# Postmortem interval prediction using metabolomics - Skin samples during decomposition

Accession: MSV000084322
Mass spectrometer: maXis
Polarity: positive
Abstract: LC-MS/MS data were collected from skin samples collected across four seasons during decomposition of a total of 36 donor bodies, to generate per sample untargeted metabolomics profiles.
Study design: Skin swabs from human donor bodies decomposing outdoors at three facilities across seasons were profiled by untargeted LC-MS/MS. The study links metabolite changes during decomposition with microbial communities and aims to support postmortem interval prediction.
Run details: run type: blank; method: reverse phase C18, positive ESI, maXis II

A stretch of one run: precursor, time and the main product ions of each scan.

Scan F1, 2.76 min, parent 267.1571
mz: [95.0897, 109.1079, 121.1050, 141.1313, 160.0480, 196.9797, 209.1784, 215.0013, 215.0280, 217.0691, 226.0161, 231.1992, 246.0471, 251.1526, 261.1096, 263.0856, 265.1502, 267.1545]
rel_int: [98, 130, 113, 174, 125, 128, 130, 123, 137, 123, 79, 64, 115, 182, 221, 103, 123, 999]

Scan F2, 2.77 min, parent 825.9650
mz: [187.9530, 230.9268, 244.8836, 256.9722, 257.1928, 263.8952, 285.0690, 300.9835, 357.9468, 384.9273, 427.0533, 438.8242, 467.9294, 469.9055, 492.0293, 500.9635, 525.1327, 543.3162, 547.1390, 579.9284, 581.9344, 673.0937, 676.9394, 693.9323, 703.3242, 822.0208, 823.0332, 825.9722]
rel_int: [155, 115, 167, 87, 115, 136, 96, 96, 165, 89, 115, 120, 99, 146, 94, 87, 122, 87, 94, 186, 193, 108, 82, 160, 113, 176, 87, 999]

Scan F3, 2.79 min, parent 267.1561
mz: [95.0887, 197.0062, 249.1458, 261.0654, 267.1535]
rel_int: [153, 88, 115, 215, 999]

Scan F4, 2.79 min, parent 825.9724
mz: [237.9303, 246.9276, 248.9921, 261.1103, 264.8956, 335.8936, 337.1185, 338.0874, 358.8925, 407.1017, 411.9352, 412.1622, 418.9159, 449.9111, 451.9173, 465.0616, 541.1489, 541.9167, 543.8587, 581.8810, 595.2313, 613.3320, 619.2584, 677.9868, 689.9675, 693.8291, 706.0407, 765.1764]
rel_int: [999, 671, 557, 899, 942, 642, 514, 471, 500, 785, 614, 685, 599, 742, 699, 485, 542, 614, 514, 542, 485, 599, 599, 614, 585, 585, 528, 742]

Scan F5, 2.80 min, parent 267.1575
mz: [157.9360, 179.1495, 231.1117, 233.0663, 251.1824, 263.0315, 265.2470, 267.1557]
rel_int: [100, 98, 36, 87, 125, 73, 91, 999]

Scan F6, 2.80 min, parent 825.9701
mz: [230.9337, 266.8831, 284.8660, 315.8865, 322.8913, 325.9460, 335.8959, 357.7180, 360.8841, 411.9328, 451.8854, 466.9572, 467.9082, 513.1323, 515.1469, 523.0865, 539.9266, 581.8950, 581.9279, 611.2317, 677.7794, 693.9526, 695.9462, 696.9305, 713.9493, 790.9861, 805.2938, 825.9644]
rel_int: [98, 61, 68, 92, 61, 130, 129, 59, 70, 58, 56, 89, 62, 92, 58, 58, 53, 70, 97, 62, 61, 210, 58, 65, 54, 68, 89, 999]

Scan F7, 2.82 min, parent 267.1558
mz: [97.1019, 105.0333, 111.1217, 148.9529, 195.1888, 209.0753, 211.0614, 223.2086, 239.0025, 244.0146, 247.0734, 247.2319, 249.1656, 251.1651, 258.1071, 263.0667, 267.1544]
rel_int: [100, 87, 68, 108, 30, 102, 108, 55, 25, 110, 43, 100, 107, 58, 60, 58, 999]

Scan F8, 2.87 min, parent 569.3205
mz: [113.0539, 149.0566, 207.0557, 217.0688, 236.9731, 250.0380, 251.0970, 256.1705, 265.1507, 283.1258, 333.2090, 337.0446, 337.1105, 338.1030, 365.1105, 366.1549, 367.1569, 383.1709, 394.0587, 445.1394, 523.3727, 531.3041, 548.3417, 569.3187]
rel_int: [155, 101, 101, 152, 138, 138, 122, 145, 101, 149, 118, 81, 314, 175, 169, 182, 47, 145, 115, 108, 118, 111, 122, 999]

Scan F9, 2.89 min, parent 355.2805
mz: [181.0722, 221.1563, 222.0562, 235.0108, 290.0950, 303.1846, 309.0488, 313.2119, 316.3490, 330.0081, 331.2990, 342.9850, 350.3147]
rel_int: [999, 534, 406, 465, 325, 488, 557, 465, 221, 453, 128, 488, 174]

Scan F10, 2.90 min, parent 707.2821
mz: [181.0467, 311.1936, 337.0052, 337.0828, 338.1049, 339.0354, 365.0554, 365.1358, 366.0735, 366.1087, 366.1418, 367.1136, 394.2962, 399.0740, 409.0227, 409.0527, 449.9878, 507.0336]
rel_int: [72, 39, 34, 46, 38, 34, 83, 999, 60, 185, 189, 71, 34, 53, 68, 58, 42, 35]

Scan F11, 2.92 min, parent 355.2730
mz: [153.1316, 163.0629, 185.0937, 185.1110, 197.0777, 222.0520, 239.2302, 282.9767, 285.0695, 303.1113, 303.1779, 308.0279, 330.9723, 331.1482]
rel_int: [687, 400, 774, 999, 512, 774, 487, 487, 437, 475, 574, 137, 537, 212]

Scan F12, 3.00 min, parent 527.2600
mz: [185.1143, 186.1268, 199.0724, 211.0626, 229.0790, 230.0731, 233.0535, 237.0580, 247.0856, 273.0995, 283.1332, 317.0492, 320.1087, 336.0701, 337.0995, 338.1157, 339.2217, 362.2707, 364.9645, 365.1282, 366.0894, 366.1367, 367.1492, 452.9606, 503.2981, 525.0880, 525.1406, 525.1847]
rel_int: [32, 36, 57, 58, 54, 33, 45, 40, 91, 80, 39, 35, 30, 46, 53, 34, 35, 33, 41, 999, 100, 160, 59, 37, 43, 32, 41, 31]

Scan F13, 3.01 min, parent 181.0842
mz: [107.0722, 111.0436, 112.9858, 159.9610, 163.0810, 163.1342, 165.0905]
rel_int: [270, 256, 76, 58, 126, 999, 213]

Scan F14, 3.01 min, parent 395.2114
mz: [185.1150, 195.0964, 233.0779, 234.0457, 275.0766, 293.0886, 295.2332, 303.1953, 319.1462, 327.1635, 329.1648, 337.1025, 345.1884, 357.0715, 379.0846, 389.2534, 393.0634, 393.2423]
rel_int: [657, 149, 999, 38, 114, 107, 162, 166, 121, 135, 118, 200, 45, 159, 107, 131, 145, 138]

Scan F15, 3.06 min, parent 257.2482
mz: [103.0652, 105.0333, 141.1404, 154.1030, 159.1120, 214.0856, 215.0544, 220.2240, 233.0307, 234.0578, 238.2249, 239.1498, 240.1593]
rel_int: [690, 463, 474, 288, 999, 494, 196, 443, 494, 505, 484, 391, 618]

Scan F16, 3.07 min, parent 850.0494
mz: [246.9914, 319.9406, 328.9352, 328.9781, 337.1132, 340.9378, 355.1471, 371.0289, 391.8566, 427.9449, 431.1241, 447.1099, 471.9875, 481.1448, 553.1549, 563.9441, 584.7133, 637.3340, 675.7513, 675.9651, 693.9816, 807.8997, 808.0005, 809.0186, 810.0030, 812.0955, 847.9324, 850.0413]
rel_int: [185, 132, 177, 114, 108, 161, 127, 235, 148, 100, 145, 114, 98, 145, 103, 98, 169, 156, 153, 227, 103, 143, 999, 251, 151, 98, 135, 307]

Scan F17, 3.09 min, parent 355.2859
mz: [216.1277, 220.0770, 243.0587, 246.1438, 259.0785, 285.9745, 292.0038, 296.2970, 325.2104, 331.1787, 333.1316, 336.3583, 341.2191, 352.8076, 353.0854]
rel_int: [999, 850, 533, 899, 633, 883, 766, 466, 483, 999, 683, 300, 832, 550, 333]

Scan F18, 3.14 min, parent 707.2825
mz: [251.0832, 285.0453, 304.1613, 337.0738, 337.1163, 338.1089, 365.0779, 365.1334, 366.1095, 366.1393, 367.1506, 395.0542, 395.2395, 409.0566, 429.1099, 648.2962]
rel_int: [31, 43, 37, 47, 67, 35, 101, 999, 60, 172, 59, 38, 31, 50, 30, 33]

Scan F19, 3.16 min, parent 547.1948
mz: [233.0280, 233.0788, 234.0849, 337.1046, 338.1078, 339.1078]
rel_int: [31, 250, 35, 999, 259, 57]

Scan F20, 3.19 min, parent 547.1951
mz: [233.0752, 337.1040, 338.1029, 339.1193]
rel_int: [156, 999, 191, 83]

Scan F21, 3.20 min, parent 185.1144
mz: [85.0290, 105.0273, 117.0630, 121.1071, 163.1073, 167.0955, 167.1166, 169.0798, 185.1136]
rel_int: [35, 41, 34, 21, 144, 24, 17, 30, 999]

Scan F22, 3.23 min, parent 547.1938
mz: [233.0756, 337.0199, 337.1020, 338.1037, 339.1096]
rel_int: [234, 40, 999, 193, 63]

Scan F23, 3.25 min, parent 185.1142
mz: [98.0646, 105.0337, 107.0367, 161.0792, 163.0832, 163.1137, 167.1110, 169.0784, 170.0527, 185.1140]
rel_int: [50, 30, 35, 71, 47, 55, 55, 34, 20, 999]

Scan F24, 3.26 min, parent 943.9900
mz: [140.0552, 337.0811, 337.0946, 365.1173, 459.1790, 476.9552, 484.0765, 501.0580, 524.7277, 546.0292, 564.7159, 567.9703, 621.9188, 627.9671, 628.1794, 645.1556, 656.9930, 663.3513, 720.2780, 731.9503, 733.9492, 759.2024, 777.8976, 810.9429, 858.8766, 910.4044, 942.0919, 943.9811]
rel_int: [84, 77, 90, 39, 42, 37, 47, 60, 17, 47, 45, 34, 35, 33, 81, 32, 38, 26, 24, 44, 60, 73, 30, 19, 34, 37, 44, 999]

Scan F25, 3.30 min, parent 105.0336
mz: [105.0342, 105.1238, 105.1666]
rel_int: [999, 49, 114]

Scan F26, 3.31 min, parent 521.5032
mz: [150.0491, 185.0380, 194.9108, 233.0570, 245.9070, 246.8770, 247.0824, 247.1134, 247.9286, 257.1057, 267.0566, 279.9358, 293.1330, 313.1510, 321.9329, 337.1075, 342.8695, 345.1943, 358.1943, 454.9083, 480.4885, 484.3169, 485.0520, 494.3253, 500.9480, 503.2732, 507.4753, 507.4976]
rel_int: [173, 155, 151, 170, 260, 184, 184, 173, 512, 184, 177, 245, 206, 184, 213, 999, 144, 166, 177, 195, 256, 180, 195, 159, 234, 216, 170, 180]

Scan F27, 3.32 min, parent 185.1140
mz: [95.0057, 106.0408, 125.9606, 126.0323, 145.0881, 153.0600, 161.0654, 161.0974, 163.0702, 163.1119, 181.1027, 181.1272, 181.9227, 185.1145]
rel_int: [60, 42, 50, 34, 39, 30, 34, 48, 52, 137, 91, 51, 21, 999]

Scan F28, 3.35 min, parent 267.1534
mz: [101.0554, 147.1284, 178.9764, 197.0173, 210.1193, 211.0493, 213.1860, 225.0867, 227.0468, 233.1845, 246.0532, 250.1521, 263.0642, 265.1815]
rel_int: [999, 856, 623, 389, 688, 376, 376, 545, 636, 701, 869, 571, 350, 415]

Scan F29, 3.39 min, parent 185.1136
mz: [97.0470, 105.0357, 124.0838, 136.0302, 144.1411, 146.9228, 160.9500, 161.0998, 163.0860, 163.1134, 167.1039, 181.1312, 181.9867, 182.1327]
rel_int: [302, 176, 390, 253, 258, 285, 318, 269, 379, 933, 263, 999, 203, 242]

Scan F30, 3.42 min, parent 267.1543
mz: [97.1000, 156.1451, 160.9853, 165.0325, 215.0874, 243.0949, 249.1463, 263.0793, 265.1599, 265.2533]
rel_int: [956, 799, 500, 713, 542, 257, 842, 457, 556, 999]
